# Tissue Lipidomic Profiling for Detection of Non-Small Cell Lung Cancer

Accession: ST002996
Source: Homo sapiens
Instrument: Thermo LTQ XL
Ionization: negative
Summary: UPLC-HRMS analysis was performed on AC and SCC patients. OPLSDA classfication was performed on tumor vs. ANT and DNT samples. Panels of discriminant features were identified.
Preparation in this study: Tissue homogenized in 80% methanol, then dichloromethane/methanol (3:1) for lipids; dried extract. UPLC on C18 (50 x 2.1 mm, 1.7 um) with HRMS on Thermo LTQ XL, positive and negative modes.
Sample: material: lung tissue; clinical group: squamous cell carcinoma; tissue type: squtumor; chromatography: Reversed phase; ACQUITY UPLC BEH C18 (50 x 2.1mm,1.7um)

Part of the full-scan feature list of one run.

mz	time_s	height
754.540	447	1.0e5
163.014	447	9.4e4
171.066	447	8.9e4
120.019	447	8.9e4
182.046	447	8.0e4
175.025	447	7.4e4
204.030	447	7.2e4
123.019	447	6.9e4
159.019	447	6.8e4
189.007	447	6.0e4
165.905	447	5.5e4
158.071	447	5.2e4
700.908	447	5.0e4
922.579	448	1.3e5
191.010	448	7.0e4
113.023	448	6.2e4
152.034	448	5.1e4
824.582	449	9.0e4
795.519	449	8.4e4
289.073	449	8.2e4
189.041	449	7.4e4
845.567	449	6.7e4
189.030	449	6.6e4
844.600	449	6.4e4
180.030	449	6.3e4
104.024	449	5.7e4
294.179	449	5.0e4
219.045	451	1.4e5
156.056	451	1.1e5
658.542	451	8.4e4
946.605	451	7.2e4
948.596	451	6.0e4
147.055	451	5.5e4
190.025	451	5.0e4
325.078	452	3.2e5
749.585	452	1.6e5
207.067	452	1.1e5
836.505	452	1.1e5
265.073	452	8.8e4
166.040	452	8.8e4
404.105	452	8.3e4
290.069	453	2.1e5
341.126	453	1.2e5
455.102	453	9.8e4
149.993	453	5.7e4
473.283	453	5.2e4
570.510	453	4.6e4
371.137	454	4.4e5
265.056	454	1.9e5
265.148	454	1.4e5
229.025	454	1.0e5
791.505	454	9.7e4
932.619	454	6.9e4
195.067	454	6.7e4
215.057	454	6.0e4
198.066	454	5.2e4
381.085	455	3.0e5
323.079	455	1.5e5
370.141	455	1.4e5
303.233	455	1.1e5
367.264	455	8.5e4
793.549	455	8.0e4
820.586	455	7.4e4
236.058	455	7.3e4
311.223	455	5.0e4
1064.630	456	4.3e5
815.601	456	4.2e5
293.176	456	2.1e5
217.015	456	1.1e5
118.040	456	9.2e4
380.088	456	9.0e4
136.862	456	8.5e4
180.881	456	6.7e4
134.893	456	6.2e4
372.140	457	1.0e5
687.497	457	7.6e4
790.501	459	2.2e5
219.042	459	1.9e5
195.050	459	7.7e4
113.023	459	7.4e4
360.715	459	6.8e4
191.045	459	6.3e4
233.046	459	5.9e4
189.041	459	5.8e4
322.083	459	5.6e4
722.448	460	3.0e5
180.630	460	1.4e5
579.511	460	1.1e5
637.517	460	1.1e5
748.460	460	1.0e5
325.184	460	1.0e5
532.926	460	8.8e4
353.201	460	7.2e4
210.030	460	7.0e4
186.113	460	5.1e4
626.537	461	4.4e5
736.520	461	2.6e5
145.629	461	2.2e5
206.046	461	1.4e5
158.974	461	1.3e5
